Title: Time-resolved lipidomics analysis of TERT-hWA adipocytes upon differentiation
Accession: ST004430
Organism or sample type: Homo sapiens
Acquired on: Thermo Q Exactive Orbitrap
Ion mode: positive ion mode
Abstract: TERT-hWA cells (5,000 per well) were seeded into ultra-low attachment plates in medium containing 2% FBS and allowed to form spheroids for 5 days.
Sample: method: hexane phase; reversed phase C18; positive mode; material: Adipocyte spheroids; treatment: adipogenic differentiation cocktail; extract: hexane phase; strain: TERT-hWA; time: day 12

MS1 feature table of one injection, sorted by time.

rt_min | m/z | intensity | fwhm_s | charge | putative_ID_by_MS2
19.94 | 436.3422 | 4.6e5 | 37 | 1 |
19.99 | 808.7394 | 6.8e6 | 19 | 1 |
19.99 | 813.6948 | 1.6e6 | 16 | 1 |
20.03 | 929.7559 | 1.5e6 | 19 | 1 | C59H102NaO6+
20.07 | 924.8005 | 8.1e6 | 18 | 1 | TG 56:6, C59H102O6 [M+NH4]+
20.12 | 879.7399 | 2.0e7 | 16 | 1 |
20.12 | 902.8151 | 6.7e6 | 16 | 1 | C57H108NO6+
20.12 | 895.7139 | 3.5e6 | 16 | 1 |
20.12 | 958.8787 | 1.5e6 | 16 | 1 |
20.12 | 888.7993 | 1.1e6 | 16 | - |
20.12 | 874.8747 | 1.0e6 | 21 | 1 |
20.12 | 947.7281 | 8.6e5 | 16 | 1 |
20.12 | 944.8633 | 8.0e5 | 16 | 1 |
20.12 | 930.8478 | 7.5e5 | 16 | 1 |
20.12 | 916.8320 | 5.6e5 | 16 | 1 |
20.12 | 874.8553 | 5.4e5 | 16 | 1 |
20.16 | 874.7854 | 1.6e8 | 16 | 1 |
20.16 | 886.7846 | 9.9e5 | 40 | 1 | TG 53:4, C56H100O6 [M+NH4]+
20.16 | 782.7239 | 6.5e5 | 16 | 1 | TG 45:0, C48H92O6 [M+NH4]+
20.16 | 905.7537 | 6.4e5 | 19 | - |
20.30 | 900.7994 | 8.1e6 | 42 | 1 |
20.30 | 848.7041 | 5.3e6 | 16 | 1 |
20.30 | 848.6370 | 8.5e5 | 16 | 1 |
20.30 | 989.7003 | 5.6e5 | 21 | 1 |
20.30 | 1057.6896 | 5.5e5 | 16 | 1 |
20.30 | 848.4898 | 5.3e5 | 16 | 1 |
20.34 | 848.7705 | 7.8e8 | 19 | 1 | TG 50:2, C53H98O6 [M+NH4]+
20.34 | 853.7239 | 3.0e7 | 21 | 1 | C53H98O6 [M+Na]+
20.34 | 869.6976 | 3.7e6 | 21 | 1 |
20.34 | 932.8630 | 3.7e6 | 21 | 1 |
20.34 | 921.7110 | 2.8e6 | 16 | 1 |
20.34 | 575.5033 | 2.7e6 | 16 | 1 |
20.34 | 918.8475 | 2.2e6 | 19 | 1 |
20.34 | 904.8277 | 1.7e6 | 32 | 1 |
20.34 | 831.7463 | 9.9e5 | 16 | 1 | C53H99O6+
20.34 | 911.6811 | 6.4e5 | 21 | - |
20.34 | 964.8548 | 4.8e5 | 16 | 1 |
20.38 | 848.8378 | 2.5e6 | 19 | 1 |
20.38 | 577.5193 | 1.7e6 | 21 | 1 |
20.43 | 829.7986 | 4.3e7 | 13 | 1 |
20.43 | 828.7921 | 2.7e6 | 16 | - |
20.43 | 857.8281 | 6.1e5 | 19 | 1 |
20.43 | 570.5468 | 4.9e5 | 13 | 1 |
20.52 | 822.8196 | 1.8e6 | 16 | - |
20.52 | 350.3267 | 4.1e5 | 1112 | 1 | C19H44NO4+
20.56 | 822.7549 | 5.0e8 | 16 | 1 | TG 48:1, C51H96O6 [M+NH4]+
20.56 | 827.7090 | 2.3e7 | 24 | 1 | C51H96O6 [M+Na]+
20.56 | 549.4878 | 4.9e6 | 27 | 1 | C35H65O4+
20.56 | 906.8471 | 2.9e6 | 19 | 1 |
20.56 | 895.6944 | 1.9e6 | 13 | 1 |
20.56 | 892.8311 | 1.6e6 | 19 | 1 |
20.56 | 551.5042 | 1.5e6 | 16 | 1 |
20.56 | 879.8151 | 9.0e5 | 18 | - |
20.56 | 805.7273 | 7.7e5 | 16 | 1 |
20.56 | 885.6657 | 5.3e5 | 16 | 1 |
20.56 | 963.6812 | 4.7e5 | 19 | 1 |
20.56 | 1031.6734 | 4.1e5 | 16 | 1 |
20.60 | 843.6830 | 2.7e6 | 29 | 1 |
20.65 | 888.7998 | 3.4e6 | 21 | 1 | TG 53:3, C56H102O6 [M+NH4]+
20.65 | 952.8308 | 5.6e5 | 40 | 1 | C61H110NO6+
20.69 | 523.4720 | 8.3e5 | 16 | 1 | C33H63O4+
20.74 | 796.7392 | 5.3e7 | 16 | 1 | TG 46:0, C49H94O6 [M+NH4]+
20.74 | 880.8299 | 5.2e5 | 21 | 1 |
20.78 | 801.6945 | 5.3e6 | 18 | 1 | C49H94NaO6+
20.78 | 817.6688 | 7.3e5 | 18 | 1 |
20.82 | 862.7848 | 1.1e7 | 18 | 1 |
20.82 | 926.8160 | 4.1e6 | 16 | 1 | TG 56:5, C59H104O6 [M+NH4]+
20.82 | 806.7604 | 5.1e5 | 13 | 1 |
20.87 | 867.7403 | 2.0e6 | 18 | 1 |
20.87 | 931.7719 | 7.2e5 | 16 | 1 | C59H104O6 [M+Na]+
20.91 | 810.7548 | 1.3e6 | 19 | 1 |
21.00 | 905.7563 | 9.4e5 | 26 | 1 |
21.00 | 799.6795 | 4.1e5 | 34 | 1 |
21.04 | 836.7695 | 6.3e6 | 37 | 1 | TG 49:1, C52H98O6 [M+NH4]+
21.04 | 841.7253 | 1.5e6 | 16 | 1 | C52H98O6 [M+Na]+
21.04 | 825.6948 | 1.5e6 | 34 | 1 |
21.04 | 851.7110 | 5.0e5 | 32 | 1 |
21.13 | 902.8162 | 4.0e7 | 19 | 1 | TG 54:3, C57H104O6 [M+NH4]+
21.13 | 907.7712 | 9.2e6 | 16 | 1 | C57H104NaO6+
21.13 | 930.8464 | 2.0e6 | 16 | 1 |
21.13 | 923.7454 | 1.9e6 | 13 | 1 |
21.22 | 928.8311 | 1.6e6 | 48 | 1 | TG 56:4, C59H106O6 [M+NH4]+
21.31 | 897.7292 | 3.4e6 | 19 | 1 |
21.31 | 918.8475 | 6.1e5 | 27 | 1 |
21.36 | 876.8016 | 2.1e8 | 19 | 1 | TG 52:2, C55H102O6 [M+NH4]+
21.36 | 881.7554 | 2.3e7 | 19 | 1 | C55H102O6 [M+Na]+
21.36 | 960.8942 | 1.8e6 | 19 | 1 |
21.36 | 949.7429 | 1.1e6 | 19 | 1 |
21.36 | 946.8790 | 9.7e5 | 19 | 1 |
21.36 | 251.1855 | 8.5e5 | 1268 | - | C12H27O5+
21.36 | 603.5347 | 6.2e5 | 21 | 1 | C39H71O4+
21.53 | 577.5189 | 1.4e6 | 27 | 1 | C37H69O4+
21.53 | 954.8471 | 4.7e5 | 32 | 1 | C61H112NO6+
21.58 | 850.7863 | 2.0e8 | 16 | 1 |
21.58 | 855.7402 | 2.2e7 | 19 | 1 |
21.58 | 934.8783 | 1.7e6 | 16 | 1 |
21.58 | 923.7265 | 9.5e5 | 16 | 1 |
21.58 | 920.8634 | 9.3e5 | 16 | 1 |
21.58 | 892.8286 | 7.1e5 | 35 | 1 |
21.58 | 916.8318 | 6.8e5 | 24 | 1 | TG 55:3, C58H106O6 [M+NH4]+
21.62 | 871.7140 | 3.2e6 | 21 | 1 |
21.71 | 864.8003 | 2.4e6 | 24 | 1 | TG 51:1, C54H102O6 [M+NH4]+
21.75 | 869.7563 | 4.2e5 | 37 | - |
21.80 | 824.7709 | 5.8e7 | 16 | 1 |
21.80 | 890.8160 | 1.9e6 | 45 | 1 | TG 53:2, C56H104O6 [M+NH4]+
21.80 | 551.5033 | 9.9e5 | 29 | 1 |
21.80 | 908.8633 | 6.5e5 | 16 | 1 |
21.80 | 834.7914 | 4.4e5 | 19 | 1 |
21.84 | 829.7256 | 1.1e7 | 19 | 1 |
21.84 | 845.6996 | 2.0e6 | 19 | 1 |
21.98 | 838.7858 | 9.6e5 | 24 | 1 | TG 49:0, C52H100O6 [M+NH4]+
21.98 | 869.6994 | 4.4e5 | 38 | - |
22.07 | 930.8486 | 3.6e6 | 24 | 1 |
22.07 | 935.8040 | 1.2e6 | 22 | 1 |
22.11 | 436.3427 | 4.7e5 | 238 | - | C26H46NO4+
22.11 | 956.8646 | 4.6e5 | 35 | 1 | TG 58:4, C61H110O6 [M+NH4]+
22.20 | 430.9143 | 1.0e6 | 362 | - |
22.20 | 925.7628 | 4.7e5 | 19 | 1 |
22.25 | 909.7887 | 3.0e6 | 24 | 1 | C57H106O6 [M+Na]+
22.29 | 904.8336 | 1.2e7 | 22 | 1 | TG 54:2, C57H106O6 [M+NH4]+
22.29 | 498.9019 | 6.5e5 | 360 | - |
22.34 | 369.3521 | 4.9e7 | 16 | 1 | C27H45+
22.34 | 675.6788 | 1.0e7 | 16 | 1 |
22.34 | 391.2847 | 7.0e6 | 712 | 1 |
22.34 | 680.6341 | 1.6e6 | 22 | 1 |
22.34 | 1026.9971 | 9.8e5 | 14 | 1 |
22.38 | 362.9265 | 1.3e6 | 365 | 1 |
22.38 | 419.3161 | 6.7e5 | 657 | 1 | C26H43O4+
22.38 | 674.6728 | 6.1e5 | 16 | - |
22.43 | 566.8894 | 4.2e5 | 341 | - |
22.56 | 878.8181 | 1.4e7 | 19 | 1 | TG 52:1, C55H104O6 [M+NH4]+
22.61 | 883.7732 | 4.1e6 | 16 | 1 | C55H104O6 [M+Na]+
22.61 | 899.7475 | 6.1e5 | 19 | 1 |
22.74 | 488.8732 | 4.7e5 | 314 | - |
22.87 | 852.8023 | 4.8e6 | 16 | 1 |
22.87 | 857.7577 | 1.8e6 | 16 | 1 |
22.87 | 873.7320 | 3.9e5 | 19 | 1 |
22.92 | 958.8813 | 1.5e6 | 22 | 1 | TG 58:3, C61H112O6 [M+NH4]+
22.92 | 963.8367 | 6.1e5 | 19 | 1 | C61H112NaO6+
23.15 | 932.8657 | 2.2e6 | 22 | 1 | TG 56:2, C59H110O6 [M+NH4]+
23.15 | 937.8212 | 8.8e5 | 22 | 1 | C59H110O6 [M+Na]+
23.51 | 906.8504 | 9.7e5 | 19 | 1 | TG 54:1, C57H108O6 [M+NH4]+
23.51 | 911.8053 | 4.4e5 | 19 | 1 |
23.79 | 986.9125 | 7.0e5 | 19 | 1 | TG 60:3, C63H116O6 [M+NH4]+
23.97 | 960.8968 | 1.5e6 | 22 | 1 | TG 58:2, C61H114O6 [M+NH4]+
23.97 | 965.8521 | 6.4e5 | 22 | 1 | C61H114O6 [M+Na]+
24.38 | 934.8811 | 7.5e5 | 19 | 1 | TG 56:1, C59H112O6 [M+NH4]+
25.23 | 962.9121 | 4.0e5 | 19 | 1 | TG 58:1, C61H116O6 [M+NH4]+
26.91 | 313.1929 | 6.1e5 | 718 | - |
26.95 | 351.5781 | 5.3e5 | 309 | - |
26.99 | 526.3623 | 7.1e5 | 330 | - |
26.99 | 277.1285 | 4.2e5 | 790 | - | C12H20O7 [M+H]+
27.08 | 548.5047 | 4.6e6 | 622 | 1 |
27.08 | 384.7725 | 5.7e5 | 940 | - |
27.13 | 371.3160 | 6.7e5 | 718 | - | C22H43O4+
27.13 | 526.8640 | 4.4e5 | 349 | 2 |
27.17 | 313.1437 | 2.3e6 | 721 | - | C19H20O4 [M+H]+
27.26 | 259.1907 | 5.2e5 | 665 | - |
27.30 | 351.2435 | 7.7e5 | 312 | 1 |
27.48 | 369.1254 | 5.0e5 | 718 | - |
27.52 | 279.1594 | 6.2e6 | 718 | 1 | C16H23O4+
27.52 | 331.0024 | 6.6e5 | 665 | - |
27.57 | 271.1460 | 4.7e5 | 675 | - |
27.66 | 287.2220 | 4.6e5 | 665 | - |
27.92 | 284.9615 | 1.1e6 | 497 | - | C6H12Cl3O4P [M+H]+
27.92 | 286.9585 | 1.1e6 | 491 | - |
27.92 | 304.2486 | 8.5e5 | 662 | - | C16H34NO4+
27.92 | 492.4056 | 4.4e5 | 665 | - | C30H54NO4+
28.10 | 329.0054 | 2.0e6 | 718 | - |
28.14 | 327.0783 | 9.0e5 | 715 | - |
28.19 | 545.3399 | 4.2e5 | 876 | - |
28.36 | 482.4058 | 4.5e5 | 1311 | - | C25H56NO7+
28.54 | 314.1470 | 4.9e5 | 718 | - |
29.15 | 283.2634 | 3.9e5 | 1322 | - | C18H35O2+
29.24 | 327.0084 | 2.1e6 | 718 | - |
29.42 | 438.3795 | 5.1e5 | 1266 | - | C23H52NO6+
31.94 | 553.4600 | 7.4e5 | 292 | - |
32.25 | 414.2703 | 7.5e5 | 635 | - |
32.34 | 335.1256 | 8.2e5 | 316 | 1 |
32.39 | 383.2046 | 4.6e5 | 651 | - | C18H32NaO7+
32.48 | 413.2668 | 2.8e6 | 635 | - |
32.52 | 301.1414 | 2.1e6 | 616 | 1 |
32.52 | 569.4339 | 4.8e5 | 223 | 1 |
32.57 | 420.8855 | 9.8e5 | 168 | - |
32.57 | 352.8978 | 8.5e5 | 213 | - |
32.57 | 312.3626 | 6.5e5 | 1317 | - |
32.57 | 340.9291 | 5.3e5 | 284 | 1 |
32.57 | 326.3784 | 4.8e5 | 798 | 1 |
32.57 | 408.9168 | 4.5e5 | 168 | 1 |
32.61 | 273.1675 | 1.0e6 | 75 | 1 |
32.61 | 488.8731 | 8.5e5 | 106 | 1 |
32.61 | 556.8606 | 7.0e5 | 61 | - |
32.61 | 624.8479 | 5.9e5 | 13 | - |
32.61 | 692.8353 | 5.3e5 | 13 | - |
32.61 | 255.0590 | 5.1e5 | 603 | - |
32.61 | 760.8228 | 4.1e5 | 11 | - |
32.61 | 299.1105 | 4.1e5 | 239 | 1 |
32.66 | 362.9265 | 1.7e7 | 11 | 1 |
32.66 | 430.9143 | 1.6e7 | 11 | 1 |
32.66 | 498.9018 | 1.1e7 | 11 | 1 |
